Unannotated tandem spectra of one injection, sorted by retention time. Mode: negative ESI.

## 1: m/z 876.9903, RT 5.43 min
    141.016|6
    328.978|6
    368.960|6
    385.007|6
    410.995|22
    450.944|6
    450.968|17
    466.943|6
    468.040|11
    532.974|17
    533.000|11
    548.977|28
    614.966|11
    615.012|11
    630.951|100
    696.994|11
    712.966|87
    713.956|11
    713.979|11
    794.974|31
    794.998|17
    795.992|11

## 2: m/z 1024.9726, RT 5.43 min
    141.016|51
    305.006|15
    305.023|22
    387.030|15
    469.028|15
    469.049|15
    614.970|15
    680.965|22
    696.983|55
    712.947|15
    738.989|30
    739.012|22
    762.966|43
    778.982|80
    821.007|22
    844.966|57
    860.917|37
    860.933|65
    860.995|100
    926.939|48
    942.904|22
    942.952|50

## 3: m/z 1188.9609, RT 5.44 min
    141.009|7
    141.021|14
    223.020|14
    305.013|21
    387.014|7
    469.010|7
    469.040|21
    551.030|14
    633.050|14
    762.951|14
    861.011|14
    926.943|52
    926.965|21
    942.930|29
    942.965|21
    1008.941|47
    1024.933|100
    1025.954|14
    1090.948|41
    1106.948|52
    1107.023|14
    1107.056|14

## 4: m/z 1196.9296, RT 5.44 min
    59.011|5
    141.014|20
    223.024|5
    305.016|15
    387.005|10
    387.025|5
    469.034|5
    551.034|5
    633.018|5
    705.067|5
    715.034|5
    868.871|5
    868.896|15
    868.921|10
    950.886|10
    950.929|54
    1032.852|15
    1032.906|100
    1033.941|10
    1114.934|94
    1115.966|10
    1136.981|10

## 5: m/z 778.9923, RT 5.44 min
    59.008|7
    59.015|7
    141.020|33
    223.012|7
    223.024|13
    246.976|7
    286.975|13
    305.024|13
    328.984|33
    368.972|13
    410.987|100
    450.969|26
    492.991|41
    516.949|13
    532.981|83
    574.995|33
    598.961|20
    614.995|71
    696.970|13
    696.992|20
    762.914|13
    762.945|13

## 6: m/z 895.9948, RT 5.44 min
    126.995|14
    141.018|57
    224.020|14
    305.014|43
    306.023|29
    387.025|100
    388.027|57
    410.975|29
    469.020|57
    470.034|57
    471.031|14
    486.972|29
    532.968|29
    551.025|43
    552.035|43
    614.971|29
    632.998|29
    634.027|43
    649.995|29
    650.973|57
    716.077|29
    732.976|43

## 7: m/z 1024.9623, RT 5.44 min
    141.008|22
    141.018|22
    305.019|32
    387.023|22
    434.944|32
    469.017|22
    598.950|22
    680.952|43
    696.955|32
    696.970|43
    697.003|54
    762.964|96
    762.995|32
    778.980|68
    844.947|100
    860.926|54
    860.951|86
    860.988|78
    926.937|43
    926.966|32
    942.928|32
    942.988|43

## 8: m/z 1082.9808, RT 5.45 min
    141.016|13
    387.017|9
    410.990|9
    656.956|13
    656.985|18
    657.010|22
    680.970|9
    738.953|13
    738.995|83
    754.966|29
    754.986|18
    762.964|22
    820.992|100
    822.027|18
    837.001|39
    903.008|62
    903.046|22
    918.967|30
    985.003|22
    1000.969|37
    1001.032|13
    1082.977|13

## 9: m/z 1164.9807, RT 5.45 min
    633.023|19
    715.047|19
    738.972|28
    739.002|28
    754.955|19
    821.004|57
    836.932|19
    836.977|38
    902.999|100
    903.988|19
    918.920|19
    918.945|56
    918.971|76
    919.009|28
    984.972|51
    985.047|19
    1001.005|50
    1066.964|19
    1067.023|28
    1082.977|28
    1082.996|38
    1083.028|19

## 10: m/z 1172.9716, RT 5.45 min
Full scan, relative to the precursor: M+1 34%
    51.970|2
    141.018|6
    223.012|2
    223.020|2
    305.016|3
    387.028|3
    598.957|2
    680.941|2
    762.949|6
    820.984|2
    844.963|15
    845.000|5
    926.971|30
    927.946|2
    1008.970|99
    1009.970|6
    1052.970|2
    1090.871|4
    1090.959|100
    1091.962|5
    1092.027|2
    1172.969|55

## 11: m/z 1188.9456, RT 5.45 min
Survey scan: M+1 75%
    141.018|20
    223.018|10
    305.014|20
    387.012|10
    469.014|10
    762.937|30
    844.959|40
    926.937|30
    926.975|30
    927.014|30
    942.949|20
    942.988|20
    1008.961|100
    1024.953|49
    1090.955|81
    1091.029|20
    1106.871|20
    1106.927|70
    1106.964|63
    1106.979|20
    1172.973|20
    1188.956|49

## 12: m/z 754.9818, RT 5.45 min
    141.018|32
    164.976|5
    246.980|67
    285.055|2
    305.009|2
    305.039|2
    328.977|24
    367.052|2
    386.953|2
    387.006|2
    410.973|100
    411.982|2
    426.934|2
    426.952|5
    427.010|5
    427.047|2
    449.052|2
    469.020|2
    469.041|2
    492.981|26
    508.961|7
    574.979|17

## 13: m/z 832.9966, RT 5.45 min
    59.010|5
    141.018|100
    223.016|10
    246.978|10
    305.021|10
    328.984|10
    340.934|5
    410.990|24
    492.960|5
    492.991|10
    526.968|14
    574.992|5
    608.992|19
    630.956|5
    657.006|5
    690.980|10
    690.995|5
    786.910|5
    786.930|5

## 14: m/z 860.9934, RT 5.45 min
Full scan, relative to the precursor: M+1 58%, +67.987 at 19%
    141.018|19
    410.984|43
    410.998|10
    434.935|10
    450.963|10
    450.993|14
    492.985|14
    516.955|14
    532.987|37
    533.007|10
    574.985|28
    598.954|27
    614.971|84
    656.995|14
    680.923|14
    680.989|14
    696.955|27
    696.981|100
    738.995|10
    762.960|10
    778.995|19
    779.023|10

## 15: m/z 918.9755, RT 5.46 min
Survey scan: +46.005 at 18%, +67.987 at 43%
    141.020|15
    305.016|8
    328.987|8
    387.031|11
    410.981|21
    411.982|8
    469.017|11
    492.991|38
    508.958|8
    574.985|66
    575.039|11
    575.980|11
    590.954|23
    590.978|19
    656.995|96
    672.956|24
    673.000|15
    738.987|100
    754.959|37
    821.000|15
    836.940|11
    836.968|15

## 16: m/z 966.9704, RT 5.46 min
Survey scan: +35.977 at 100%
    141.016|75
    223.024|25
    305.021|75
    387.014|50
    387.025|25
    410.970|25
    468.996|25
    492.994|50
    557.091|25
    574.962|25
    574.972|50
    574.999|75
    590.961|25
    656.977|50
    657.010|50
    661.054|50
    738.995|75
    739.010|50
    762.929|50
    802.955|100
    884.934|75
    884.972|75

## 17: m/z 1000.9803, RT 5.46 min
    141.018|16
    223.022|4
    410.978|8
    492.994|27
    574.972|25
    574.995|34
    633.023|8
    656.992|44
    672.989|16
    738.991|100
    740.007|8
    754.920|8
    754.963|38
    820.944|12
    821.000|48
    836.977|36
    902.987|20
    903.020|12
    918.950|12
    918.962|20
    918.988|28
    919.013|8

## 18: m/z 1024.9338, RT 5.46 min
    141.015|23
    305.021|23
    574.985|23
    656.970|23
    656.992|23
    680.967|34
    696.970|23
    697.007|23
    738.995|34
    739.025|23
    754.974|23
    762.952|75
    778.929|23
    778.991|100
    820.988|23
    844.935|45
    844.967|45
    860.906|34
    860.988|71
    926.958|100
    942.975|56
    943.005|34

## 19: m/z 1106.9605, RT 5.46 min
    141.018|38
    680.948|25
    680.959|25
    680.981|25
    762.952|69
    778.909|25
    844.926|25
    844.959|63
    844.996|25
    860.910|38
    860.943|63
    861.001|38
    926.907|25
    926.941|85
    927.001|25
    942.897|37
    942.928|100
    942.967|50
    943.023|25
    1008.952|97
    1024.935|79
    1106.955|50

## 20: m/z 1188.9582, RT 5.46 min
    141.020|42
    223.014|14
    305.014|14
    387.025|14
    555.030|14
    762.976|28
    844.975|28
    860.931|28
    926.945|56
    926.988|28
    942.893|14
    942.962|42
    1008.911|28
    1008.974|56
    1024.863|14
    1024.930|70
    1024.957|56
    1024.984|28
    1025.952|28
    1090.945|70
    1091.015|28
    1106.950|100

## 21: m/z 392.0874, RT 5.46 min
    59.011|20
    146.085|100
    228.091|40

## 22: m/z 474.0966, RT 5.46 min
    59.014|21
    141.014|21
    146.080|61
    228.085|100
    229.087|10
    311.068|10
    333.056|10

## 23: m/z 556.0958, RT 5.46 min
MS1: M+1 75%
    141.016|67
    146.087|100
    228.080|100
    310.075|67
    310.100|33
    333.056|33
    393.063|33

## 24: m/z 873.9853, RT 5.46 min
    59.020|26
    141.014|100
    142.016|9
    223.014|17
    305.023|26
    352.933|9
    404.023|9
    410.975|9
    434.934|17
    434.946|9
    516.919|9
    516.945|17
    516.970|9
    546.028|9
    568.008|9
    598.918|9
    598.939|17
    598.956|9
    680.955|9
    786.913|9
    868.930|9

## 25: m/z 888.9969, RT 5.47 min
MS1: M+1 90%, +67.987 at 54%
    141.018|60
    305.021|20
    328.996|20
    388.032|20
    396.962|20
    410.975|40
    478.971|40
    492.987|20
    560.970|80
    574.971|40
    574.998|20
    575.011|20
    642.973|80
    643.986|40
    656.987|20
    724.992|100
    725.019|20
    738.993|40
    806.948|20

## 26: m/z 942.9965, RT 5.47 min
    141.021|49
    223.018|20
    305.011|20
    492.978|20
    532.961|20
    532.987|20
    574.978|20
    598.936|20
    614.953|49
    614.966|89
    657.002|29
    680.925|20
    680.962|39
    697.002|100
    738.986|39
    762.928|39
    763.930|20
    778.912|20
    778.951|49
    779.006|85
    844.958|29
    860.966|39

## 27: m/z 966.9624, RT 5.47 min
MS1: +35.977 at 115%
    141.009|36
    141.016|36
    305.011|24
    387.027|12
    532.957|12
    598.932|12
    638.929|24
    639.042|12
    680.940|12
    680.973|12
    696.961|12
    697.013|24
    704.926|12
    720.950|48
    720.984|12
    762.963|24
    802.934|60
    802.957|48
    884.878|24
    884.954|100
    884.983|36
    966.968|24

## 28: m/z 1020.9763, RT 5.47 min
    59.017|40
    141.016|100
    305.011|20
    305.033|20
    387.019|20
    551.021|20
    611.001|20
    633.018|20
    652.945|20
    693.001|20
    714.952|20
    734.904|20
    734.958|20
    796.929|20
    796.968|40
    816.922|20
    816.954|20
    856.943|20
    876.955|20
    878.891|20
    878.945|20
    898.924|20

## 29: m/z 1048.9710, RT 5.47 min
    59.012|8
    141.009|15
    141.021|23
    305.006|8
    305.033|8
    387.008|8
    638.932|8
    720.916|8
    720.968|15
    721.025|8
    743.086|8
    762.963|15
    802.934|23
    802.953|31
    844.954|15
    868.896|8
    868.975|8
    884.924|31
    884.979|23
    966.951|100
    966.977|23
    967.008|15

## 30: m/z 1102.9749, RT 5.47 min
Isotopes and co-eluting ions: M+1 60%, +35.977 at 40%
    56.012|31
    70.992|31
    141.021|100
    223.014|15
    223.028|15
    305.018|15
    551.027|15
    714.971|15
    734.954|15
    774.991|15
    776.056|15
    802.922|15
    856.955|15
    857.017|15
    884.916|15
    898.953|31
    938.909|15
    960.974|46
    979.941|31
    979.971|31
    980.944|31
    1042.979|31

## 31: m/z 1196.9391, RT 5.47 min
    141.011|5
    305.018|18
    786.877|5
    786.952|5
    868.863|5
    868.905|9
    868.925|5
    950.904|14
    1032.907|46
    1033.887|5
    1114.925|100
    1115.431|5
    1115.887|5
    1155.911|14

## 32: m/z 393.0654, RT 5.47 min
    59.017|100
    147.094|33
    148.050|33
    221.085|33
    229.094|33
    233.088|67
    267.061|33
    267.093|100
    277.078|33

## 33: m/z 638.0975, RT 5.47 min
    141.011|100
    146.080|50
    181.982|50
    212.092|50
    221.079|50
    223.014|100
    228.087|100
    310.087|100
    311.073|100
    329.973|50
    392.080|50
    393.083|100
    415.041|50
    434.955|50
    497.042|50

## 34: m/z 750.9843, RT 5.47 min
    59.008|5
    59.017|9
    141.016|100
    142.017|5
    223.016|9
    228.089|9
    305.031|5
    341.014|5
    387.025|5
    393.060|9
    444.967|14
    526.976|19
    608.967|5
    704.907|5

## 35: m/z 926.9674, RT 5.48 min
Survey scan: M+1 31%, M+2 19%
    59.012|2
    141.014|18
    223.026|4
    305.021|4
    387.027|2
    417.027|2
    469.028|4
    516.938|8
    598.939|14
    638.939|2
    639.334|2
    678.786|2
    680.944|77
    681.945|4
    681.982|4
    762.963|100
    763.953|6
    825.454|4
    844.966|54
    845.946|8
    845.971|6
    926.974|6

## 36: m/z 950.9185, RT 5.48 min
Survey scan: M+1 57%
    141.016|100
    305.009|20
    387.022|20
    598.946|20
    622.905|20
    657.005|20
    680.940|100
    680.962|60
    680.980|20
    704.915|40
    762.924|20
    762.967|40
    786.932|80
    825.438|20
    844.913|20
    868.867|20
    868.892|20
    868.909|20
    868.921|20

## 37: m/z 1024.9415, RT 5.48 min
    141.016|39
    223.020|16
    305.009|24
    387.022|32
    598.946|16
    614.984|16
    680.929|24
    696.950|16
    696.980|39
    697.013|39
    738.974|32
    762.955|83
    763.002|16
    763.957|16
    778.978|63
    844.958|54
    860.925|39
    860.987|82
    926.927|39
    926.956|100
    942.931|39
    942.995|69

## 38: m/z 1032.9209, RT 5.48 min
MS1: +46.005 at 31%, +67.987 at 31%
    141.018|27
    223.016|13
    305.009|7
    305.028|7
    387.016|7
    540.082|7
    704.094|7
    704.900|20
    704.933|20
    705.041|7
    705.075|7
    705.127|7
    754.946|7
    778.978|7
    786.877|13
    786.909|27
    786.972|13
    868.913|100
    869.907|13
    913.364|13
    950.908|93
    1032.925|27

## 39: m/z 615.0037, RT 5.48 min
    59.015|8
    141.018|23
    190.017|8
    204.981|8
    223.031|8
    246.991|38
    286.977|30
    327.958|8
    328.994|100
    352.947|8
    368.977|73
    410.984|30
    434.932|8
    434.967|15
    450.996|15
    516.936|8
    516.968|23
    598.936|8
    598.971|23

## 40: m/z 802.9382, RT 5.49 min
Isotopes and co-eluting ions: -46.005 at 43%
    141.018|50
    305.019|25
    310.090|25
    368.974|50
    387.022|50
    393.064|25
    393.083|25
    394.051|25
    410.970|25
    434.932|25
    450.978|50
    474.908|25
    474.933|25
    475.071|25
    497.045|50
    497.058|75
    532.978|50
    556.931|75
    579.052|75
    638.940|100
    638.954|50
    661.079|50

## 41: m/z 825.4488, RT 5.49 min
    141.016|100
    334.047|50
    368.977|50
    387.020|50
    410.973|50
    415.062|50
    416.039|50
    450.990|50
    497.039|50
    498.030|50
    520.007|50
    556.918|50
    564.057|50
    579.032|50
    598.947|50
    662.033|50
    662.058|50
    822.833|50

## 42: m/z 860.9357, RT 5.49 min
    141.013|19
    328.979|13
    387.036|6
    410.955|6
    410.987|32
    434.953|6
    450.978|19
    492.994|26
    516.926|6
    532.981|42
    574.995|26
    598.947|26
    614.985|100
    656.977|13
    657.010|19
    680.955|19
    696.891|13
    696.943|25
    696.984|56
    778.976|13
    825.447|32
    825.471|13

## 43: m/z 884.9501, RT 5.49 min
    141.016|41
    305.007|14
    410.978|27
    474.091|14
    474.917|14
    475.068|14
    497.061|14
    532.968|14
    556.925|14
    579.056|27
    598.936|14
    598.947|27
    614.985|27
    638.926|55
    680.955|41
    696.988|27
    704.901|27
    720.871|27
    720.954|100
    802.903|27
    802.927|68
    802.962|41

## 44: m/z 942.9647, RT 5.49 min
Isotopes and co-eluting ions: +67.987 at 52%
    141.015|30
    305.031|15
    387.025|15
    410.975|15
    450.975|23
    532.955|15
    532.981|15
    598.957|23
    614.971|38
    615.985|23
    616.010|15
    656.970|15
    656.999|15
    680.944|61
    696.977|100
    762.952|42
    762.991|46
    778.987|81
    779.023|30
    844.934|38
    860.934|38
    860.972|23

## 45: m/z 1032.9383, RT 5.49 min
    141.013|27
    142.019|9
    223.024|18
    305.019|9
    387.022|9
    469.011|9
    532.974|9
    656.977|9
    656.999|9
    680.944|9
    696.992|9
    704.882|9
    704.908|9
    762.968|18
    786.866|18
    786.918|27
    786.945|27
    868.885|44
    868.927|44
    950.896|100
    950.922|96
    1032.944|36

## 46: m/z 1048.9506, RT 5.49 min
    141.016|40
    223.022|20
    305.009|20
    387.022|20
    551.021|20
    579.032|20
    706.002|20
    720.939|20
    786.902|20
    786.926|20
    802.923|40
    802.974|40
    840.940|20
    844.942|20
    844.967|40
    868.910|60
    884.896|40
    884.942|100
    885.946|40
    950.935|40
    966.930|100
    1048.943|60

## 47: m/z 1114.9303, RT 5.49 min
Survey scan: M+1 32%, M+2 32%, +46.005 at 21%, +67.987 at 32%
    141.018|22
    223.012|7
    305.021|15
    633.008|7
    762.960|15
    786.894|15
    786.937|7
    844.922|7
    844.938|15
    844.971|7
    845.972|7
    868.922|29
    926.966|37
    950.953|58
    951.971|15
    1008.920|22
    1008.987|15
    1032.926|100
    1032.989|14
    1033.911|15
    1073.905|15
    1114.931|61

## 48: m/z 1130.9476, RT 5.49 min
    51.974|25
    141.016|75
    305.016|25
    802.966|25
    844.979|50
    868.918|25
    884.884|25
    884.951|50
    884.967|50
    907.066|50
    966.873|50
    966.930|50
    966.970|100
    1008.956|50
    1011.037|50
    1032.894|50
    1032.930|50
    1032.958|50
    1048.852|50
    1048.888|50
    1048.943|100
    1048.988|50

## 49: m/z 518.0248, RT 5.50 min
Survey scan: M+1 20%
    59.011|5
    59.020|10
    108.017|20
    141.020|100
    145.963|5
    190.013|90
    223.022|20
    272.010|5
    353.937|5

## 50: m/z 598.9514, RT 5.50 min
    59.011|11
    108.012|23
    141.015|100
    190.015|57
    223.008|11
    223.020|11
    270.940|23
    272.028|34
    305.002|23
    305.034|23
    352.942|57
    353.008|11
    354.006|11
    434.941|57
    564.858|11

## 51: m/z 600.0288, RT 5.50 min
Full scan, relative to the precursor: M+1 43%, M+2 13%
    59.015|6
    141.021|100
    190.015|99
    223.018|25
    271.949|6
    272.012|18
    305.026|25
    352.942|12
    354.025|18
    434.944|12
    435.947|12
    436.020|6

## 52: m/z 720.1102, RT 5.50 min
    141.015|75
    142.021|25
    223.020|75
    228.083|75
    294.059|25
    299.002|25
    305.021|50
    310.093|75
    310.103|25
    352.939|50
    376.052|25
    387.020|25
    392.092|50
    393.072|25
    411.982|25
    416.056|25
    434.947|50
    458.051|25
    474.079|25
    474.100|100
    474.927|50
    556.938|75

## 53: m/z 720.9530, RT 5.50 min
    141.016|75
    228.087|25
    229.085|25
    305.026|50
    310.093|25
    333.039|25
    376.052|25
    392.081|25
    392.952|25
    393.069|50
    415.030|25
    415.047|50
    434.947|50
    474.054|50
    474.902|50
    474.936|100
    474.991|25
    475.071|25
    497.055|75
    516.948|50
    556.945|100
    638.951|50

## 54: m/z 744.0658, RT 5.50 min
    88.037|4
    141.023|25
    170.040|47
    171.028|8
    223.024|26
    228.085|4
    252.045|20
    305.031|53
    334.052|71
    335.037|8
    387.039|23
    388.032|4
    410.990|4
    413.983|4
    415.047|4
    416.044|100
    417.028|8
    457.990|4
    469.017|12
    498.055|31
    498.089|4
    499.027|4

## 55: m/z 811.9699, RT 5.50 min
    59.014|9
    141.018|64
    170.048|26
    171.031|9
    223.014|17
    252.039|9
    252.056|17
    305.021|63
    306.021|9
    318.989|9
    334.027|9
    334.045|26
    387.025|100
    388.015|9
    400.020|9
    416.044|43
    417.048|9
    469.023|43
    498.039|17
    498.073|9
    551.038|26
    647.947|9

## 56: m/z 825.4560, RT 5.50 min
    141.011|19
    170.044|19
    223.022|19
    252.039|9
    305.021|38
    305.034|19
    334.021|19
    334.042|47
    387.017|19
    387.036|28
    416.044|100
    469.014|9
    469.041|9
    498.030|19
    498.048|55
    551.048|9
    580.037|19
    646.049|9
    662.015|19
    662.040|19
    662.062|9
    810.441|9

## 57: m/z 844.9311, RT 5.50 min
    141.016|30
    170.044|4
    305.024|4
    334.050|8
    354.017|4
    387.011|4
    387.031|8
    416.050|8
    416.067|4
    434.944|16
    436.020|4
    469.017|4
    498.052|8
    516.952|34
    517.019|4
    598.923|24
    598.964|100
    599.968|8
    680.970|76
    762.948|32
    825.435|16
    825.487|12

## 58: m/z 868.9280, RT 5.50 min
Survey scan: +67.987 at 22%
    141.013|50
    305.019|75
    376.050|25
    377.056|50
    434.923|25
    434.944|25
    458.069|25
    459.989|25
    460.065|25
    469.020|50
    541.069|50
    598.964|75
    680.941|50
    680.966|50
    704.886|50
    704.901|75
    704.934|100
    705.979|75
    786.918|50
    825.406|75
    825.447|75
    839.417|50

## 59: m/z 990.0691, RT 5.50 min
    141.020|31
    223.016|20
    305.029|20
    334.045|20
    387.022|51
    387.039|10
    416.044|31
    469.023|55
    469.035|20
    498.023|31
    498.055|100
    499.030|10
    551.031|31
    580.047|51
    580.088|20
    633.044|51
    662.047|74
    715.017|20
    744.057|41
    744.110|20
    826.065|31
    870.418|20

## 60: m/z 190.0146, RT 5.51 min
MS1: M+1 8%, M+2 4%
    63.770|9
    63.964|100
    64.974|14
    108.012|9

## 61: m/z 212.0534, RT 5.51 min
    59.016|5
    68.049|3
    71.011|5
    71.016|3
    73.023|3
    73.035|5
    78.960|11
    82.027|3
    84.047|11
    84.086|3
    86.022|5
    86.029|3
    96.969|8
    112.039|5
    128.038|39
    130.050|100
    130.087|5

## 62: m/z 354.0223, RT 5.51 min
    59.016|20
    63.967|13
    64.974|8
    108.012|100
    128.033|8
    130.050|11
    130.086|3
    135.015|3
    141.016|22
    145.968|11
    190.015|13

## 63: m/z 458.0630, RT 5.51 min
    59.015|8
    130.050|77
    130.090|6
    141.018|23
    212.007|3
    212.050|100
    212.093|20
    213.054|3
    213.091|3
    293.000|3
    294.011|3

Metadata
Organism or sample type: Homo sapiens
MS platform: ABI Sciex 6600 TripleTOF
Material: Cultured cells
Genotype: circLARP2 knockout
Strain: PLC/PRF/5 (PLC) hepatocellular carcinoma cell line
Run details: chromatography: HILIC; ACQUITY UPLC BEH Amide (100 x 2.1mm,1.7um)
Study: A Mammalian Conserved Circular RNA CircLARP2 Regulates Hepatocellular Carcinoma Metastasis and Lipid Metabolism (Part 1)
